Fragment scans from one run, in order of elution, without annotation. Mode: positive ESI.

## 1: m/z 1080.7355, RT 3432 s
WEAK (≤ 5 %) at m/z 540.8744 757.0115 1064.1105.
MEDIUM (5–25 %) at m/z 594.7776 738.9374 900.9369 918.9747.
STRONG (> 25 %) at m/z 576.7711 1063.0488.

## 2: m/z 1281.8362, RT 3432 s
STRONG (> 25 %) at m/z 387.0524 758.9821 859.3499 886.5676 889.8124 940.1841 1010.3464 1047.2278 1062.1946 1083.2140 1222.6106 1238.2877 1241.8480 1264.6306.

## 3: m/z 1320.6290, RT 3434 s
STRONG (> 25 %) at m/z 385.2972 671.1169 736.8260 768.9160 786.8341 874.8853 909.1271 1030.2004 1049.0591 1226.3295 1231.1613 1245.3313 1273.1686 1310.3303.

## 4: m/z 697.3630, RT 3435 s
MEDIUM (5–25 %) at m/z 454.3181 552.9142 566.8984 569.9442 638.8149 653.8825 661.8029 680.7415.
STRONG (> 25 %) at m/z 580.8334 639.8694 640.7576 641.6432 678.9467 679.8712.

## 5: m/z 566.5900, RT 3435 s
MEDIUM (5–25 %) at m/z 510.4733 531.6660 547.8307.
STRONG (> 25 %) at m/z 548.7868 549.7169.

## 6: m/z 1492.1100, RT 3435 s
WEAK (≤ 5 %) at m/z 92.0612 125.0002 386.2063 580.0124 603.5219 604.5490 707.6815 954.4079 1233.6393 1309.6053.
MEDIUM (5–25 %) at m/z 443.7661 1268.3624 1297.0321.
STRONG (> 25 %) at m/z 184.0731.

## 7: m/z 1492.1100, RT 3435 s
MEDIUM (5–25 %) at m/z 607.8290 732.8684 748.8516 760.9384 766.9424 786.8601.
STRONG (> 25 %) at m/z 603.7754 604.8619 605.7891 606.8134 744.8646 745.8856 746.8334 747.9171.

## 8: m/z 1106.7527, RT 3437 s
STRONG (> 25 %) at m/z 583.0424 618.8406 620.7472 679.3875 740.5245 822.7876 953.0708 968.2821 994.5079 995.2019 1024.3677 1048.0278 1063.3469 1089.1294.

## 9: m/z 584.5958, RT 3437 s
WEAK (≤ 5 %) at m/z 452.6634.
MEDIUM (5–25 %) at m/z 436.6863 450.7636 464.7161 466.6843 468.6713 510.7350 524.7474 527.5523 567.7814.
STRONG (> 25 %) at m/z 482.6822 496.6993 528.5939 566.7955.

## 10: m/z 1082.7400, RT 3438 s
WEAK (≤ 5 %) at m/z 427.4599 595.8281 902.2922 944.8370 971.1027 1051.1261.
MEDIUM (5–25 %) at m/z 576.7960 577.7495 578.8265 903.0199 920.8618 1064.4424 1066.0370.
STRONG (> 25 %) at m/z 1065.0762.

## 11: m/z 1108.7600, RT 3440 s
MEDIUM (5–25 %) at m/z 310.6623 371.4522 556.7187 621.8074 629.9773 826.7959 878.7125 1065.0764.
STRONG (> 25 %) at m/z 548.3958 931.6353 997.2012 1036.7172 1051.1526 1091.2317.

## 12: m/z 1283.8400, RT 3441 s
MEDIUM (5–25 %) at m/z 591.6184 744.8641 815.6332 1171.2523 1208.3872 1238.4384 1243.6149 1248.4082.
STRONG (> 25 %) at m/z 672.9817 718.9166 1027.3922 1065.9332 1184.2998 1266.4257.

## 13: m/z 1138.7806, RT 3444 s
MEDIUM (5–25 %) at m/z 568.8145 899.1334.
STRONG (> 25 %) at m/z 536.6594 652.8915 668.6416 799.5465 815.0138 976.9747 994.9830 1027.2506 1063.0133 1093.9764 1096.2141 1121.2524.

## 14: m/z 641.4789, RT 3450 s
WEAK (≤ 5 %) at m/z 510.7521 524.7870 581.7891 595.9372 605.7571.
MEDIUM (5–25 %) at m/z 267.3184 529.5423 567.6767 583.6392 604.8298 624.6239.
STRONG (> 25 %) at m/z 585.5597 622.8698 623.7725.

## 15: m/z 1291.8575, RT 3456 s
STRONG (> 25 %) at m/z 410.9461 575.8230 603.1083 677.4736 720.7089 750.6221 786.8718 839.1825 940.0703 1001.2034 1010.1676 1024.0524 1046.1399 1247.3695.

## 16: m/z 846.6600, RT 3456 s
WEAK (≤ 5 %) at m/z 262.2437 556.6974 562.5450 564.5599 662.7227 663.8677 786.8484 787.8345 788.9573.
MEDIUM (5–25 %) at m/z 659.8423 660.8846.
STRONG (> 25 %) at m/z 184.2057 661.8464 828.8729.

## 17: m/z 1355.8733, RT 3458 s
WEAK (≤ 5 %) at m/z 709.2187 745.6149 772.0255 953.3856 1132.0714.
MEDIUM (5–25 %) at m/z 569.3900 570.9398 770.9044 788.9703 1065.2375 1153.2452 1249.0074.
STRONG (> 25 %) at m/z 786.8894 787.9331.

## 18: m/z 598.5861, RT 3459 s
WEAK (≤ 5 %) at m/z 248.1830 393.4763 486.6823 537.1099 553.8813.
MEDIUM (5–25 %) at m/z 230.2612 426.6796 481.8698 510.8315 540.6322 562.9199 581.8080.
STRONG (> 25 %) at m/z 542.6784 580.7559.

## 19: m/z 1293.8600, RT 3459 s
STRONG (> 25 %) at m/z 346.0951 390.3517 490.6792 587.6843 591.9042 835.0544 914.6365 964.0968 1001.1069 1002.2289 1100.2759 1182.5487 1230.8557 1248.7008.

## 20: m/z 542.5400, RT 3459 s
WEAK (≤ 5 %) at m/z 256.2627 257.2660 268.2906 304.3112 522.5224.
MEDIUM (5–25 %) at m/z 266.2838 267.2874 284.2946 285.2979 286.3009 303.3081 506.5205 523.5252.
STRONG (> 25 %) at m/z 524.5305.

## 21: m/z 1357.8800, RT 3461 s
MEDIUM (5–25 %) at m/z 531.7329 721.6075 740.3680 747.0423 761.0184 787.8374 788.9023 789.8969 812.0940 1028.2997 1155.2551 1224.1544 1340.4213.
STRONG (> 25 %) at m/z 774.8273.

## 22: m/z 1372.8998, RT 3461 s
MEDIUM (5–25 %) at m/z 586.3961 718.6826 765.0105 774.9498 790.2157 806.9626 811.7402 1043.8345 1261.4626 1354.3652 1369.8948.
STRONG (> 25 %) at m/z 786.8879 787.9110 788.8995.

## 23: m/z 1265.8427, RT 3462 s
STRONG (> 25 %) at m/z 505.5984 631.8973 637.4410 691.8390 725.0140 767.0367 795.0959 916.3676 1034.3031 1104.3030 1112.5035 1193.5477 1247.2545 1248.3176.

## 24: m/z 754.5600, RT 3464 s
WEAK (≤ 5 %) at m/z 393.0578 586.7362 613.7622 695.7277 735.8247.
MEDIUM (5–25 %) at m/z 363.4504.
STRONG (> 25 %) at m/z 390.4596 391.4565 392.4312 736.8116.

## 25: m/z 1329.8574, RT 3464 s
WEAK (≤ 5 %) at m/z 585.9315.
MEDIUM (5–25 %) at m/z 569.8077 680.8097 746.9028 762.9618 774.9249 919.1313 1021.1669 1312.1993.
STRONG (> 25 %) at m/z 744.8268 745.8264 760.8741 761.9602 1039.1254.

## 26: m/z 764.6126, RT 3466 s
WEAK (≤ 5 %) at m/z 186.0056 526.6777 623.7869.
MEDIUM (5–25 %) at m/z 184.9079 579.8234 746.8311.
STRONG (> 25 %) at m/z 184.1315 390.4541.

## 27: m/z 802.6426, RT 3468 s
MEDIUM (5–25 %) at m/z 471.4925 603.8009 605.8684 661.2678 743.1914.
STRONG (> 25 %) at m/z 184.1828 453.4555 499.5844 617.9039 661.9277 741.7443 744.2115 744.8420 784.8584.

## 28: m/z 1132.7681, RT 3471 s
MEDIUM (5–25 %) at m/z 292.0630.
STRONG (> 25 %) at m/z 475.4044 615.8743 628.8179 647.0041 809.0385 815.0436 848.9407 970.9457 994.1506 1020.2661 1021.0707 1047.1025 1115.3029.

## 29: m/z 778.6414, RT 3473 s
WEAK (≤ 5 %) at m/z 95.0854 121.1014 131.0698 135.1168 187.0805 265.2527.
MEDIUM (5–25 %) at m/z 186.0773.
STRONG (> 25 %) at m/z 184.0730 185.0766.

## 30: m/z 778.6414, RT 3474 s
WEAK (≤ 5 %) at m/z 390.3571 512.5767 638.5087 719.9269 743.9795.
MEDIUM (5–25 %) at m/z 184.1427 185.1939 388.4585 593.7401 623.6033 720.7675 735.7616 760.9128.
STRONG (> 25 %) at m/z 637.8055.

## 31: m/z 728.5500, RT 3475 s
WEAK (≤ 5 %) at m/z 339.3965 586.7943 588.6080.
MEDIUM (5–25 %) at m/z 366.3843 388.4392 389.4167 390.4357 391.4307 392.4245 710.7816.
STRONG (> 25 %) at m/z 364.4299 365.4099 587.7516 709.7882.

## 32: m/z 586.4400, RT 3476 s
MEDIUM (5–25 %) at m/z 296.3304 427.4312 455.4640 525.5449 529.3784 539.5570 568.6086.
STRONG (> 25 %) at m/z 297.3342 441.4488 473.3169 474.3201 530.3833 567.5900 586.4452.

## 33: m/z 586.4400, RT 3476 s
WEAK (≤ 5 %) at m/z 469.7159 473.5287 483.6859 497.6844 511.7618 525.8002 539.7734.
MEDIUM (5–25 %) at m/z 441.6567 474.5072 529.5740 568.7362.
STRONG (> 25 %) at m/z 530.5544 567.7587.

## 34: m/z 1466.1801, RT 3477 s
WEAK (≤ 5 %) at m/z 904.9180.
MEDIUM (5–25 %) at m/z 722.8460 734.8972 735.8658 746.8188 758.8575 759.8673 927.9324 928.9346 1406.4974.
STRONG (> 25 %) at m/z 720.8137 721.8444 744.8251 745.8313.

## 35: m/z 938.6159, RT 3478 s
WEAK (≤ 5 %) at m/z 364.2558 389.3623 603.8768 613.6527 713.8207 807.9467 920.1678.
MEDIUM (5–25 %) at m/z 568.7915 569.7859 752.7788 826.0131 826.9307 921.0889.
STRONG (> 25 %) at m/z 744.8335.

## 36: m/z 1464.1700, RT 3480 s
WEAK (≤ 5 %) at m/z 721.5967 746.9266.
MEDIUM (5–25 %) at m/z 718.8497 719.8556 734.8510 745.8405 758.9001 903.9104 927.9348 1405.5220.
STRONG (> 25 %) at m/z 720.8197 744.8115.

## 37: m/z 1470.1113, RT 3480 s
WEAK (≤ 5 %) at m/z 106.9165 388.0085 422.3933 773.4292 797.7044 1303.8129.
MEDIUM (5–25 %) at m/z 185.0770 186.0757 603.5376 1262.4541 1262.8119 1268.5381 1297.1991.
STRONG (> 25 %) at m/z 184.0731.

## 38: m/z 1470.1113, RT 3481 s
WEAK (≤ 5 %) at m/z 722.9147 725.1456 746.9939 749.8873 932.8810.
MEDIUM (5–25 %) at m/z 629.8513 721.8914 724.0135 747.9463 748.9717 967.1132.
STRONG (> 25 %) at m/z 603.7513 726.7405 744.7505.

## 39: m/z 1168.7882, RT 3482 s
MEDIUM (5–25 %) at m/z 438.8043 556.5542 582.7629 590.5450 610.7469 887.4392 938.2223 1006.9421 1036.9489 1052.8284.
STRONG (> 25 %) at m/z 584.7750 682.9615 1134.5868 1151.3079.

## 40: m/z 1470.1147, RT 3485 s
MEDIUM (5–25 %) at m/z 504.6003 629.8164 726.7245 796.8367 968.0916 969.1318.
STRONG (> 25 %) at m/z 603.8032 604.7704 605.7142 727.8422 728.8628 744.7207 745.8776 746.7904.

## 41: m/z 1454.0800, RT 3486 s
MEDIUM (5–25 %) at m/z 365.4296 585.7771 586.8461 587.8849 720.8834 721.8942 734.8479 949.1577 950.1356 951.1927.
STRONG (> 25 %) at m/z 364.4372 726.7460 727.8031 728.7893.

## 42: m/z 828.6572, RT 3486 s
MEDIUM (5–25 %) at m/z 603.7935 629.6932 631.8759 707.7640 716.9066 769.2123 793.9163 811.9205.
STRONG (> 25 %) at m/z 184.1228 643.7581 687.8696 770.1399 770.8361 811.0001.

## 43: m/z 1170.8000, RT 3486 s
STRONG (> 25 %) at m/z 441.7523 585.8564 608.6447 617.6044 713.2170 818.3286 1009.0576 1058.2295 1083.2275 1085.3069 1087.1489 1144.7167 1153.3328 1155.6315.

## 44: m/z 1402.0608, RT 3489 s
WEAK (≤ 5 %) at m/z 313.2498 363.4076 392.4645 486.4070 1261.7086.
MEDIUM (5–25 %) at m/z 535.6528 585.6739 727.6351 746.9871 899.0872 949.1036.
STRONG (> 25 %) at m/z 364.3937 676.8311 726.7527.

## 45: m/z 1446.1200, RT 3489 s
WEAK (≤ 5 %) at m/z 630.4099.
MEDIUM (5–25 %) at m/z 364.3834 579.7924 676.6450 702.8693 718.8224 720.8576 744.1449 744.8417 770.3193 993.0110.
STRONG (> 25 %) at m/z 603.7632 629.7919 770.9412.

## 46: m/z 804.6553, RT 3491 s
WEAK (≤ 5 %) at m/z 185.2261 606.7787 619.8440 748.1582.
MEDIUM (5–25 %) at m/z 184.2120 620.8458 663.8159 746.8939 762.8958 787.9126.
STRONG (> 25 %) at m/z 664.9000.

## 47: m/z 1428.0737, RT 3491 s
WEAK (≤ 5 %) at m/z 708.7706 770.9205.
MEDIUM (5–25 %) at m/z 363.4059 364.3776 390.4320 561.8252 585.7645 684.8162 752.8362 925.0103 949.1095 975.1530.
STRONG (> 25 %) at m/z 702.8105 726.7508.

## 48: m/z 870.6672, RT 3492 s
WEAK (≤ 5 %) at m/z 508.6985 587.6774 676.7723 683.9241 684.9194 686.5474 758.9496 839.0037 853.9968.
MEDIUM (5–25 %) at m/z 184.1061 307.3312 812.8689 852.9456.
STRONG (> 25 %) at m/z 685.8030.

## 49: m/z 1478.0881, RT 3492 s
MEDIUM (5–25 %) at m/z 732.7878 745.8346 760.8712 975.3409.
STRONG (> 25 %) at m/z 364.4069 390.3816 726.8414 727.7634 734.7046 744.8054 746.9241 752.7908 753.7826 975.9855.

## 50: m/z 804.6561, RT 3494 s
MEDIUM (5–25 %) at m/z 157.1076 185.0768 186.0777 223.9659 241.7511 273.7540 364.8349 394.7869 421.4085 475.4417 509.9065 619.2620 676.6271.
STRONG (> 25 %) at m/z 184.0730.

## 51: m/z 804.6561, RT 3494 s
WEAK (≤ 5 %) at m/z 184.1491 454.3309 500.4528 501.5775 552.9542 662.0575 761.9711 786.3367.
MEDIUM (5–25 %) at m/z 605.8372 745.8176 747.0066 787.0039.
STRONG (> 25 %) at m/z 619.7530 663.8022.

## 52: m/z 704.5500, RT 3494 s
WEAK (≤ 5 %) at m/z 390.2761 686.5418.
MEDIUM (5–25 %) at m/z 315.2796 364.2607 365.2638 366.2667 391.2791 392.2834.
STRONG (> 25 %) at m/z 184.0730 313.2733 314.2767 339.2893 340.2926 341.2953.

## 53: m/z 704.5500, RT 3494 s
WEAK (≤ 5 %) at m/z 648.7006.
MEDIUM (5–25 %) at m/z 313.3699 314.3469 339.3769 340.4066 341.3773 392.3922.
STRONG (> 25 %) at m/z 364.3572 365.3753 366.3539 390.4010 391.4148 685.7715 686.7527.

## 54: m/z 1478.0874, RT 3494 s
MEDIUM (5–25 %) at m/z 364.3884 585.6932 611.7684 732.9401 734.6144 744.9324 746.9117 760.8171 787.0440 1448.4233.
STRONG (> 25 %) at m/z 390.3567 726.7638 752.7229 975.0669.

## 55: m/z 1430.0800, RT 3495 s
MEDIUM (5–25 %) at m/z 365.4142 752.8542 753.9296 926.2675 927.1930 950.1846 951.0563.
STRONG (> 25 %) at m/z 364.4256 702.7754 703.8190 704.8582 726.8718 727.8152 728.7925.

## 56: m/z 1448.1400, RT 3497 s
MEDIUM (5–25 %) at m/z 629.9211 703.8757 704.9868 747.5883 838.9482 969.2457 1218.8921.
STRONG (> 25 %) at m/z 504.5613 603.8625 604.8247 605.8405 744.8376 745.8743 746.8652.

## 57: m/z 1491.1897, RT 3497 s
WEAK (≤ 5 %) at m/z 720.8365 721.8175 748.8058 759.8604 761.8524 770.8514 771.8569 1433.5739.
MEDIUM (5–25 %) at m/z 744.8198 745.8406 760.8242 929.9725.
STRONG (> 25 %) at m/z 746.8455 747.8261.

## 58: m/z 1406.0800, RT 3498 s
WEAK (≤ 5 %) at m/z 685.7722 841.0482.
MEDIUM (5–25 %) at m/z 561.8239 562.8337 563.7980 839.0178 840.0223 925.2460 926.1747 927.1740 953.1793.
STRONG (> 25 %) at m/z 702.8185 703.8093 704.8771.

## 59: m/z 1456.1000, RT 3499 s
MEDIUM (5–25 %) at m/z 561.8763 612.7372 704.8497 952.0609 953.1049 976.1180 977.1443.
STRONG (> 25 %) at m/z 364.4103 391.4301 702.7920 703.7469 752.7749 753.8036 754.7682.

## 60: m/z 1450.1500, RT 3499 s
MEDIUM (5–25 %) at m/z 606.0648 761.6642 874.9614 930.0787 969.4109.
STRONG (> 25 %) at m/z 504.4428 604.8370 705.9307 745.8707 747.0536 747.9600 748.8799 813.0889 1327.3849.

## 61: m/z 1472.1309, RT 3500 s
WEAK (≤ 5 %) at m/z 632.3483 747.2369.
MEDIUM (5–25 %) at m/z 365.4353 702.8317 703.7574 704.9935 994.2692 995.2310.
STRONG (> 25 %) at m/z 629.8297 630.7740 631.7476 770.7697 771.8475 772.8898.

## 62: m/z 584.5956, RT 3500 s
WEAK (≤ 5 %) at m/z 496.7995.
MEDIUM (5–25 %) at m/z 394.6822 454.7492 468.6648 482.7578 510.7723 524.7614 530.5903 538.7617 539.8040 550.8126.
STRONG (> 25 %) at m/z 529.5767 566.7867 567.7967.

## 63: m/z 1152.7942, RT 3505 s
MEDIUM (5–25 %) at m/z 548.6312 620.7141 636.8208 680.8150 761.8208 786.5773 954.1960 1121.2880.
STRONG (> 25 %) at m/z 498.6633 584.9021 666.9755 828.9838 991.0688 1135.3596.

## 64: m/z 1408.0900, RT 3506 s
MEDIUM (5–25 %) at m/z 563.8227 770.9481 839.9183 841.0665 927.2238 929.1044 1266.7062.
STRONG (> 25 %) at m/z 564.8259 702.8864 703.7928 704.7990 705.9156 706.8442 928.1864.

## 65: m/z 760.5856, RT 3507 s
WEAK (≤ 5 %) at m/z 701.7839 742.1428.
MEDIUM (5–25 %) at m/z 184.8407 619.8873 742.8762.
STRONG (> 25 %) at m/z 184.1487 702.7850.

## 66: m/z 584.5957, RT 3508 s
WEAK (≤ 5 %) at m/z 413.2343 468.6635 496.7780 510.7817 524.7406.
MEDIUM (5–25 %) at m/z 394.6639 440.6607 454.6987 529.5506 538.8254 550.8650 565.9213 567.6913.
STRONG (> 25 %) at m/z 566.7834.

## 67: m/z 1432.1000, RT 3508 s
MEDIUM (5–25 %) at m/z 365.4402 587.8168 588.7604.
STRONG (> 25 %) at m/z 364.3194 390.4070 391.4215 702.7089 703.8497 704.8225 728.7358 729.7592 730.7521 952.0515 953.0574.

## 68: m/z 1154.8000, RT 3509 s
MEDIUM (5–25 %) at m/z 499.5154 678.5685 828.9679.
STRONG (> 25 %) at m/z 379.3401 546.5145 649.9170 667.9906 669.0438 745.6461 779.4366 993.0676 1079.1451 1137.2990 1138.1238.

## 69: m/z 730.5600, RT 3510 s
WEAK (≤ 5 %) at m/z 95.0855 292.3001 293.3022 712.5615.
MEDIUM (5–25 %) at m/z 390.2762 391.2798 392.2826.
STRONG (> 25 %) at m/z 184.0730 339.2892 340.2926 341.2952.

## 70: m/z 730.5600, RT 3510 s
WEAK (≤ 5 %) at m/z 184.1719 561.8179.
MEDIUM (5–25 %) at m/z 340.4120 712.7719.
STRONG (> 25 %) at m/z 390.4431 391.4321 392.4428 711.8063.

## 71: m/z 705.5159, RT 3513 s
WEAK (≤ 5 %) at m/z 686.9762.
MEDIUM (5–25 %) at m/z 184.1373 391.3988 392.4694 563.8098 647.6677 649.7296 650.7783.
STRONG (> 25 %) at m/z 366.4412 564.7512 565.7885 661.6509 687.7961 688.7974.

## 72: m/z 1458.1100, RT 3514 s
MEDIUM (5–25 %) at m/z 339.3705 391.4386 462.4951 587.8755 588.7467 589.8108 711.8535 977.1621 978.1866.
STRONG (> 25 %) at m/z 390.3600 728.6947 729.8085 730.8327 979.0908.

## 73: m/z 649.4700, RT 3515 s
MEDIUM (5–25 %) at m/z 252.2686 283.2820 301.2927 349.3450 481.2443 630.6166 631.6210.
STRONG (> 25 %) at m/z 264.2683 265.2530 282.2788 300.2892 536.3358 537.3416 593.4037.

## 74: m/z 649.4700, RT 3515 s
WEAK (≤ 5 %) at m/z 536.5667 591.7636 594.3148 631.8533.
MEDIUM (5–25 %) at m/z 537.5569 630.8467.
STRONG (> 25 %) at m/z 592.6626 593.5962.

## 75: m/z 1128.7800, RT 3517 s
STRONG (> 25 %) at m/z 288.1846 423.0118 570.4088 641.9720 643.1102 805.0065 871.8492 954.1305 955.7902 967.0854 1052.9491 1057.3032 1111.2612 1111.9860.

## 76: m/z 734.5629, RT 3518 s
WEAK (≤ 5 %) at m/z 394.4233 716.0135 716.8854.
MEDIUM (5–25 %) at m/z 184.9620 592.7758 593.7114 647.6609.
STRONG (> 25 %) at m/z 184.1376.

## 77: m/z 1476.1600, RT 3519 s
STRONG (> 25 %) at m/z 564.6741 629.7751 630.9446 631.8195 632.8743 703.8969 704.9722 731.7192 746.8967 772.8295 773.9701 1269.3116 1367.6313 1458.4271.

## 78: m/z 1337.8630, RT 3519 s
WEAK (≤ 5 %) at m/z 421.9977 459.5622 471.2880 752.4399 1251.8888.
MEDIUM (5–25 %) at m/z 566.9174 567.9589 568.8655 773.8409 971.9326 1319.7341.
STRONG (> 25 %) at m/z 770.8827 771.9062 772.9094.

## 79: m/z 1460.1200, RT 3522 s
MEDIUM (5–25 %) at m/z 390.3192 392.4135 591.7712 712.7075 758.9089 979.1460 1308.9863.
STRONG (> 25 %) at m/z 589.8806 728.8486 729.8374 730.8013 731.7869 732.8483 980.7396.

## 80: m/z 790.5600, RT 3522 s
WEAK (≤ 5 %) at m/z 186.1577 606.7421.
MEDIUM (5–25 %) at m/z 185.0968.
STRONG (> 25 %) at m/z 184.1824 605.7855.

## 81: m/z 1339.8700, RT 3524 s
WEAK (≤ 5 %) at m/z 512.1068 735.6274 963.7435 994.1038 1015.0638 1247.5438 1322.3855.
MEDIUM (5–25 %) at m/z 567.8663 568.8719 770.8743 771.9095 774.9679.
STRONG (> 25 %) at m/z 772.9431 773.8392.

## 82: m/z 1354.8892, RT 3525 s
MEDIUM (5–25 %) at m/z 566.8954 591.0261 608.9427 772.9950 773.8993 789.7715 1193.0873 1237.5037.
STRONG (> 25 %) at m/z 746.9957 770.9829 772.0005 786.9769 787.9196 789.0009.

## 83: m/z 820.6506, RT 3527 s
MEDIUM (5–25 %) at m/z 312.2350 482.5681 633.9048 634.7570 761.7451 777.8818 803.8800.
STRONG (> 25 %) at m/z 184.1265 255.3216 311.3820 635.8071 679.8687 762.8983 802.8546.

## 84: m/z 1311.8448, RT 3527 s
WEAK (≤ 5 %) at m/z 296.0168 567.9053 725.6430 740.7858 1109.3413 1195.0024 1196.0541 1251.6010.
MEDIUM (5–25 %) at m/z 566.7977 772.8589 789.0616 1258.2073.
STRONG (> 25 %) at m/z 744.9302 746.8125.

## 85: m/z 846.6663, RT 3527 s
WEAK (≤ 5 %) at m/z 508.7681 564.6138 786.8706.
MEDIUM (5–25 %) at m/z 659.8508 660.8646 705.9290 788.0111 788.8577 828.9500 829.9667.
STRONG (> 25 %) at m/z 661.8323.

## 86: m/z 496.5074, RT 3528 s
WEAK (≤ 5 %) at m/z 355.4087 397.7493 435.4948 440.4711 460.7966 477.8544.
MEDIUM (5–25 %) at m/z 123.1411 167.1884 422.6987 443.7321 466.7060.
STRONG (> 25 %) at m/z 461.6670 478.6505 479.6652.

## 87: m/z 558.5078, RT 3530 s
WEAK (≤ 5 %) at m/z 427.6516 499.8413 501.1827 503.4537.
MEDIUM (5–25 %) at m/z 219.2214 358.6785 440.7718 502.5096 522.7218.
STRONG (> 25 %) at m/z 441.6994 523.6837 539.7502 540.8176 541.6760.

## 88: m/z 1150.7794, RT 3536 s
STRONG (> 25 %) at m/z 408.6774 583.7634 628.8721 646.9612 664.9911 750.7271 826.9462 883.8580 989.0898 1012.2643 1039.2377 1063.3142 1106.1464 1133.4305.

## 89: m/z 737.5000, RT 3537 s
WEAK (≤ 5 %) at m/z 134.8951 157.9529 208.0666 263.9625 271.0002 376.3646 644.5845.
MEDIUM (5–25 %) at m/z 123.1166 186.0779 292.2986 311.2951.
STRONG (> 25 %) at m/z 184.0731 185.0767 368.3521.

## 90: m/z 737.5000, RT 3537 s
MEDIUM (5–25 %) at m/z 591.9801 613.8046 679.9249 680.9883 681.7803 690.9807 720.8706.
STRONG (> 25 %) at m/z 184.1348 185.1956 186.1996 590.7590 612.8132 718.8612 719.9667.

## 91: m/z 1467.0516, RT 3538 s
MEDIUM (5–25 %) at m/z 130.8701 542.8490 626.4453 665.8642 1116.6610 1128.3618 1191.1937 1203.4268 1212.7328 1243.6250 1262.4725 1262.9408 1268.6628.
STRONG (> 25 %) at m/z 184.0728.

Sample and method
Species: Homo sapiens
Instrument: LTQ Orbitrap Velos
Method: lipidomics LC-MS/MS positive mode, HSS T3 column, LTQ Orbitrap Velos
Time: 36 h
Material: primary human airway epithelial cells
Treatment: icMERS-CoV infection
Title: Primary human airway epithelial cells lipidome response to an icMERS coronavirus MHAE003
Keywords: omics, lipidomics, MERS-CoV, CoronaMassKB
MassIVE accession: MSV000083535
